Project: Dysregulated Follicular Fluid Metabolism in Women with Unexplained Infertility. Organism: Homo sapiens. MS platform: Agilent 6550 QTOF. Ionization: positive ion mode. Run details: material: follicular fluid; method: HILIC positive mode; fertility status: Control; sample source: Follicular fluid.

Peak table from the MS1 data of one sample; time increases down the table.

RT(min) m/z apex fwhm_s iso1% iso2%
0.32 115.0197 2.1e3 37 - -
0.45 323.2058 2.5e3 40 - -
0.45 383.1947 2.2e3 41 - -
0.50 358.2062 2.0e3 36 - -
0.59 347.1356 2.9e3 40 - -
0.64 144.1097 2.6e3 45 - -
0.64 281.2930 2.2e3 20 - -
0.64 314.1791 2.1e3 21 - -
0.64 226.1133 2.0e3 16 - -
0.64 447.2238 2.0e3 28 - -
0.72 339.2077 3.3e3 45 - -
0.72 363.2030 2.5e3 16 - -
0.72 325.1410 2.1e3 32 - -
0.78 276.0867 5.5e3 28 - -
0.86 144.1028 3.2e3 32 - -
0.86 504.2482 2.3e3 25 - -
0.86 439.3775 2.2e3 32 - -
0.98 495.2618 1.1e4 12 - -
1.02 658.4995 1.2e4 15 - -
1.02 552.5006 7.7e3 13 - -
1.02 397.3062 7.3e3 11 - -
1.06 187.0949 1.2e4 11 - -
1.06 556.4367 1.1e4 15 - -
1.06 600.4629 1.0e4 18 - -
1.06 512.4106 1.0e4 17 - -
1.06 644.4877 8.6e3 23 - -
1.06 571.4219 8.5e3 12 - -
1.06 659.4769 8.4e3 12 - -
1.06 468.3852 7.7e3 15 - -
1.06 703.5010 6.8e3 13 - -
1.06 128.0609 4.2e3 16 - -
1.06 255.2283 4.2e3 39 - -
1.11 416.2816 1.0e4 8 - -
1.11 430.2972 9.7e3 8 - -
1.11 342.2093 9.7e3 11 - -
1.11 518.3489 9.5e3 8 - -
1.11 386.2354 9.5e3 11 - -
1.11 386.2713 8.5e3 8 - -
1.11 402.2664 8.2e3 8 - -
1.11 504.3327 6.5e3 8 - -
1.11 314.2167 6.3e3 8 - -
1.11 123.0793 5.9e3 13 - -
1.16 388.2514 1.1e4 23 - -
1.16 270.3129 8.7e3 8 - -
1.20 846.6287 4.9e3 24 - -
1.24 706.5315 1.0e4 13 38 -
1.24 754.5314 9.4e3 15 - -
1.31 816.6174 9.1e3 52 41 -
1.31 879.7194 8.1e3 32 - -
1.31 400.0734 3.7e3 13 - -
1.35 123.0542 1.2e4 13 - -
1.35 248.2195 1.0e4 22 - -
1.35 579.5252 1.0e4 15 - -
1.35 879.6947 8.7e3 18 - -
1.35 322.2459 8.3e3 19 - -
1.35 822.5324 8.3e3 15 46 -
1.35 850.5609 4.5e3 38 - -
1.35 849.5516 4.2e3 68 - -
1.35 283.1733 4.1e3 49 - -
1.35 854.6866 3.7e3 86 - -
1.35 857.5779 3.5e3 16 - -
1.35 860.6034 3.3e3 16 - -
1.35 890.8075 3.3e3 15 - -
1.35 435.3227 3.2e3 26 - -
1.35 245.1270 3.2e3 11 - -
1.35 846.5312 2.8e3 25 - -
1.35 844.5174 2.8e3 30 - -
1.35 859.5927 2.7e3 13 - -
1.41 354.0689 7.7e3 11 - -
1.41 882.7499 3.9e3 14 - -
1.41 904.7065 2.7e3 25 - -
1.45 833.6413 1.2e4 39 - -
1.45 250.9853 1.1e4 17 - -
1.45 142.1215 1.0e4 25 - -
1.45 781.6088 9.6e3 37 - -
1.45 805.6107 7.4e3 21 - -
1.45 282.2769 5.3e3 202 - -
1.45 694.3213 4.9e3 12 - -
1.45 901.3594 4.6e3 12 - -
1.45 779.5919 4.5e3 42 - -
1.45 412.2577 3.3e3 47 - -
1.45 106.0847 3.0e3 24 - -
1.45 285.2372 3.0e3 40 - -
1.45 311.2114 2.3e3 42 - -
1.49 752.5520 1.0e4 46 - -
1.49 171.0901 9.3e3 17 - -
1.49 750.5357 8.8e3 42 - -
1.49 748.5215 7.0e3 39 57 -
1.49 751.5575 6.3e3 40 - -
1.49 755.5956 5.7e3 36 - -
1.49 776.5588 5.4e3 37 - -
1.49 754.5676 5.0e3 36 - -
1.49 219.1110 4.4e3 17 - -
1.49 208.1521 4.3e3 17 - -
1.49 778.5595 3.3e3 48 - -
1.49 412.2789 3.1e3 18 - -
1.55 568.4508 1.1e4 18 31 32
1.55 753.5763 1.1e4 42 - -
1.55 268.2607 3.6e3 30 - -
1.55 718.8092 3.6e3 34 - -
1.55 746.8395 3.4e3 36 - -
1.60 745.2609 6.1e3 15 - -
1.60 371.3220 3.5e3 36 - -
1.66 441.3281 1.0e4 27 29 -
1.66 689.2952 9.2e3 12 - -
1.66 723.5332 7.7e3 43 - -
1.66 764.5190 5.1e3 36 55 -
1.66 221.1681 3.6e3 15 - -
1.66 697.5187 2.9e3 37 - -
1.70 774.6416 8.7e3 46 30 -
1.70 157.1432 7.9e3 49 - -
1.70 724.5256 7.4e3 43 - -
1.70 827.6884 6.8e3 46 58 50
1.70 187.0947 6.3e3 34 - -
1.70 304.2964 5.5e3 195 - -
1.70 679.5047 4.0e3 21 - -
1.70 172.1677 3.2e3 18 - -
1.70 494.2605 2.8e3 87 - -
1.70 739.5077 2.4e3 28 - -
1.75 398.3221 7.2e3 34 39 -
1.75 790.6722 5.8e3 43 - -
1.75 673.5215 5.7e3 62 43 -
1.75 100.0747 5.3e3 24 - -
1.75 740.5153 4.7e3 43 - -
1.75 271.2221 4.4e3 49 - -
1.75 200.1851 3.5e3 42 - -
1.75 818.7055 2.7e3 45 - -
1.75 409.2074 2.2e3 15 - -
1.80 535.2339 9.3e3 32 - -
1.80 579.2695 7.5e3 26 - -
1.80 240.2297 6.2e3 34 - -
1.80 343.2924 6.0e3 30 - -
1.80 473.1978 4.0e3 32 - -
1.80 146.0910 3.2e3 16 - -
1.80 118.1212 3.2e3 13 - -
1.80 446.2397 2.7e3 21 - -
1.80 326.3748 2.6e3 92 - -
1.80 516.4166 2.5e3 27 - -
1.80 231.1430 2.2e3 18 - -
1.87 309.2355 1.1e4 34 - -
1.87 897.6270 4.4e3 40 61 -
1.87 155.0746 3.6e3 28 - -
1.87 515.4079 3.6e3 41 - -
1.87 358.2911 3.1e3 35 - -
1.87 680.4744 2.6e3 34 - -
1.87 235.1164 2.5e3 18 - -
1.87 240.1249 2.4e3 32 - -
1.87 242.1955 2.4e3 43 - -
1.87 128.1164 2.2e3 30 - -
1.87 444.3278 2.1e3 75 - -
1.91 118.0850 5.3e3 46 - -
1.91 372.3072 5.3e3 26 - -
1.91 396.3068 4.7e3 28 - -
1.91 595.5849 3.3e3 18 - -
1.91 232.2109 2.9e3 46 - -
1.91 476.2487 2.6e3 62 - -
1.91 272.2557 2.6e3 33 - -
1.91 425.2053 2.5e3 71 - -
1.91 355.1343 2.4e3 19 - -
1.96 235.1996 6.0e3 22 - -
1.96 230.2455 5.1e3 49 - -
1.96 218.2063 3.8e3 56 - -
1.96 133.0758 3.5e3 18 - -
1.96 302.1929 2.7e3 54 - -
1.96 559.5115 2.5e3 18 - -
1.96 623.6140 2.4e3 16 - -
1.96 647.5053 2.0e3 38 - -
2.02 532.3946 5.3e3 49 - -
2.02 978.6337 4.1e3 71 56 -
2.02 981.6549 2.8e3 62 - -
2.02 140.0802 2.7e3 31 - -
2.06 848.5481 8.4e3 65 - -
2.06 976.6212 7.1e3 62 59 -
2.06 856.5743 6.5e3 22 50 -
2.06 874.6587 6.3e3 22 46 -
2.06 858.5893 5.2e3 25 45 -
2.06 868.6461 3.8e3 28 49 -
2.06 902.6894 3.1e3 20 - -
2.06 872.6444 2.8e3 20 - -
2.06 900.6732 2.6e3 15 - -
2.06 854.5614 2.4e3 16 - -
2.13 852.6729 1.1e4 34 47 -
2.13 880.7094 5.7e3 73 - -
2.13 846.6295 5.4e3 22 - -
2.13 860.6037 3.4e3 19 - -
2.13 846.5311 3.1e3 28 - -
2.13 844.5175 3.0e3 40 - -
2.13 904.7031 2.9e3 29 - -
2.13 864.6300 2.7e3 21 - -
2.13 281.2926 1.9e3 34 - -
2.17 519.2293 4.7e3 35 - -
2.17 862.6231 2.2e3 16 - -
2.17 866.6460 1.8e3 16 - -
2.28 778.5347 2.3e3 19 - -
2.28 716.5382 1.8e3 28 - -
2.33 754.5334 7.1e3 34 49 -
2.33 844.6405 3.5e3 62 56 -
2.37 718.5754 1.1e4 75 - -
2.37 205.0949 3.3e3 55 - -
2.44 952.6214 9.1e3 32 55 -
2.44 980.6511 4.7e3 80 - -
2.44 719.5692 4.6e3 74 - -
2.44 838.5042 2.1e3 41 - -
2.44 856.7043 1.6e3 27 - -
2.49 720.5814 1.1e4 32 42 -
2.49 706.5316 8.5e3 25 42 -
2.49 317.2485 4.5e3 42 - -
2.49 679.5049 4.4e3 29 52 -
2.49 407.1930 4.1e3 91 - -
2.49 424.2176 3.6e3 18 - -
2.49 552.3961 2.3e3 32 - -
2.49 826.5658 2.3e3 31 - -
2.49 590.4461 1.9e3 27 - -
2.53 155.0698 9.3e3 15 - -
2.53 538.3819 2.7e3 57 - -
2.53 412.2746 2.5e3 18 - -
2.53 868.5441 2.4e3 20 - -
2.53 833.6382 2.1e3 30 - -
2.58 550.3799 4.1e3 69 - -
2.58 328.2459 3.4e3 39 - -
2.58 340.2494 1.9e3 32 - -
2.63 532.3800 4.7e3 35 - -
2.63 532.4038 4.1e3 35 - -
2.63 648.2911 4.0e3 25 - -
2.63 333.1796 1.9e3 17 - -
2.70 899.6502 6.2e3 25 48 -
2.70 895.6197 5.6e3 25 59 -
2.70 873.6343 5.2e3 28 - -
2.70 489.3108 2.4e3 32 - -
2.70 604.3055 1.8e3 17 - -
2.74 871.6204 1.0e4 28 50 -
2.74 650.5880 8.5e3 26 42 -
2.74 678.6193 7.8e3 22 43 -
2.74 897.6324 5.2e3 28 44 -
2.74 923.6501 4.7e3 25 - -
2.74 227.1240 4.5e3 27 - -
2.74 151.0598 3.8e3 20 - -
2.74 139.0491 3.4e3 19 - -
2.74 504.3390 3.1e3 28 - -
2.74 416.3130 2.8e3 14 - -
2.74 637.4236 2.7e3 19 - -
2.74 623.6135 2.1e3 25 - -
2.74 122.0949 2.1e3 32 - -
2.74 132.1007 2.0e3 18 - -
2.74 584.4672 1.9e3 44 - -
2.79 609.3927 8.1e3 16 36 -
2.79 598.3437 5.9e3 32 47 -
2.79 644.4654 5.7e3 26 40 -
2.79 302.2294 1.7e3 25 - -
2.86 558.2907 8.1e3 63 - -
2.86 560.3069 5.5e3 73 - -
2.86 582.2920 3.5e3 51 - -
2.90 776.5666 5.3e3 60 51 -
2.90 536.2952 5.0e3 70 - -
2.90 268.2608 4.3e3 29 - -
2.90 208.1316 3.9e3 32 - -
2.90 218.2043 3.1e3 31 - -
2.96 428.1085 4.6e3 30 - -
2.96 564.4310 3.9e3 38 - -
2.96 540.4399 3.3e3 45 - -
3.03 459.2443 1.0e4 71 - -
3.03 665.4552 8.0e3 188 - -
3.03 507.3593 2.8e3 55 - -
3.03 573.3683 2.8e3 77 - -
3.07 343.2923 1.0e4 27 - -
3.07 240.2300 9.8e3 31 - -
3.07 136.0603 3.0e3 40 - -
3.07 332.3278 2.7e3 123 - -
3.07 898.7745 2.5e3 16 - -
3.12 714.3946 6.8e3 73 45 -
3.12 483.3197 6.1e3 55 - -
3.12 526.4230 5.5e3 122 - -
3.12 504.3331 4.5e3 22 - -
3.12 516.3047 3.7e3 65 - -
3.12 549.3666 3.1e3 75 - -
3.12 717.4101 2.8e3 37 - -
3.12 590.3199 2.4e3 49 - -
3.19 428.3683 5.6e3 23 - -
3.19 512.3563 3.0e3 44 - -
3.19 470.3111 2.9e3 31 - -
3.19 448.3398 2.9e3 16 - -
3.23 719.4303 3.9e3 61 - -
3.23 490.2831 3.6e3 70 - -
3.23 752.5103 3.5e3 154 - -
3.23 532.3329 2.7e3 50 - -
3.31 429.3242 2.9e3 33 - -
3.36 576.2765 8.4e3 60 - -
3.36 250.0827 7.3e3 27 - -
3.36 574.3144 6.0e3 73 - -
3.36 232.0736 5.3e3 35 - -
3.36 460.2524 3.4e3 77 - -
3.36 422.3235 3.0e3 13 - -
3.41 396.3073 1.1e4 28 - -
3.41 394.2909 8.7e3 35 - -
3.41 554.3867 7.9e3 60 - -
3.41 358.2904 6.9e3 66 - -
3.41 225.1325 4.5e3 89 - -
3.41 113.0699 3.2e3 51 - -
3.41 564.3463 2.8e3 107 - -
3.41 533.3362 2.5e3 44 - -
3.41 217.1048 2.5e3 21 - -
3.48 468.3829 3.5e3 107 - -
3.48 369.3476 2.8e3 34 - -
3.53 174.1219 7.9e3 75 - -
3.53 218.0828 6.9e3 77 - -
3.53 722.5024 6.3e3 74 - -
3.53 239.1474 4.9e3 118 - -
3.53 325.2282 3.8e3 70 - -
3.53 283.1727 3.4e3 52 - -
3.53 681.4795 3.4e3 98 - -
3.53 284.3285 3.3e3 172 - -
3.53 330.2562 2.9e3 17 - -
3.53 181.1431 2.9e3 32 - -
3.53 578.2742 2.8e3 41 - -
3.58 593.5922 7.4e3 119 - -
3.58 311.2135 6.8e3 86 - -
3.58 184.1062 6.1e3 83 - -
3.58 186.1226 5.2e3 85 - -
3.58 284.2062 4.6e3 100 - -
3.58 198.1401 4.0e3 94 - -
3.58 202.1154 3.7e3 60 - -
3.58 188.1378 3.7e3 74 - -
3.58 245.1584 3.6e3 60 - -
3.58 112.0860 3.6e3 83 - -
3.58 243.1417 3.4e3 60 - -
3.58 339.2032 3.2e3 88 - -
3.58 437.2382 3.0e3 65 - -
3.58 284.1705 3.0e3 60 - -
3.58 555.3917 2.9e3 35 - -
3.58 444.3276 2.5e3 38 - -
3.65 309.1453 7.5e3 87 - -
3.65 170.1272 6.1e3 94 - -
3.65 339.3420 5.7e3 92 - -
3.65 229.1639 4.7e3 90 - -
3.65 112.0492 4.5e3 30 - -
3.65 257.1596 3.6e3 86 - -
3.65 872.7607 3.3e3 33 - -
3.65 214.1174 2.9e3 54 - -
3.65 898.7741 2.8e3 33 - -
3.65 333.1798 2.8e3 55 - -
3.65 388.1470 2.7e3 43 - -
3.65 396.0824 2.7e3 27 - -
3.65 383.2353 2.4e3 24 - -
3.65 656.5727 2.4e3 28 - -
3.70 721.4998 1.1e4 74 - -
3.70 135.0096 8.5e3 63 - -
3.70 201.1005 7.7e3 94 - -
3.70 114.1012 7.0e3 66 - -
3.70 127.1044 4.4e3 107 - -
3.70 225.1686 4.0e3 113 - -
3.70 360.1553 3.3e3 72 - -
3.70 317.1122 2.8e3 30 - -
3.70 587.5424 2.7e3 47 - -
3.70 468.2463 2.7e3 26 - -
3.70 540.5306 2.7e3 86 - -
3.75 102.1268 1.1e4 107 - -
3.75 595.5838 8.6e3 60 50 -
3.75 623.6138 7.5e3 63 45 -
3.75 532.3971 7.1e3 89 - -
3.75 515.4083 6.1e3 84 - -
3.75 191.0722 4.1e3 66 - -
3.75 425.2047 4.0e3 84 - -
3.75 216.1323 3.9e3 91 - -
3.75 559.5115 3.6e3 80 - -
3.75 280.1762 3.5e3 122 - -
3.75 439.2176 3.2e3 97 - -
3.75 335.0967 3.0e3 30 - -
3.81 119.0846 1.0e4 89 - -
3.81 160.1066 9.3e3 69 - -
3.81 124.0855 7.6e3 101 - -
3.81 137.0252 6.9e3 69 - -
3.81 155.0805 5.6e3 78 - -
3.81 231.1432 5.3e3 79 - -
3.81 494.2623 5.1e3 78 - -
3.81 532.4299 4.3e3 60 - -
3.81 516.4172 4.3e3 76 - -
3.81 211.1177 3.9e3 93 - -
3.81 391.2807 3.7e3 76 - -
3.81 589.4540 3.6e3 53 - -
3.81 330.1458 3.4e3 66 - -
3.81 100.1109 3.3e3 77 - -
3.81 145.0957 3.3e3 72 - -
3.81 130.1578 3.3e3 43 - -
3.81 594.5953 3.3e3 105 - -
3.81 462.2346 3.2e3 81 - -
3.81 271.1751 2.9e3 69 - -
3.81 424.2257 2.9e3 29 - -
3.81 200.1395 2.9e3 95 - -
3.81 144.1026 2.8e3 33 - -
3.81 366.2579 2.8e3 20 - -
3.81 394.2002 2.7e3 23 - -
3.81 537.3922 2.6e3 56 - -
3.81 423.1698 2.4e3 16 - -
3.87 473.2604 1.1e4 69 34 -
3.87 149.0233 7.1e3 82 - -
3.87 262.0694 7.0e3 63 - -
3.87 346.1402 6.6e3 72 - -
3.87 177.0563 6.4e3 56 - -
3.87 432.2344 5.7e3 76 - -
3.87 680.4712 4.7e3 70 - -
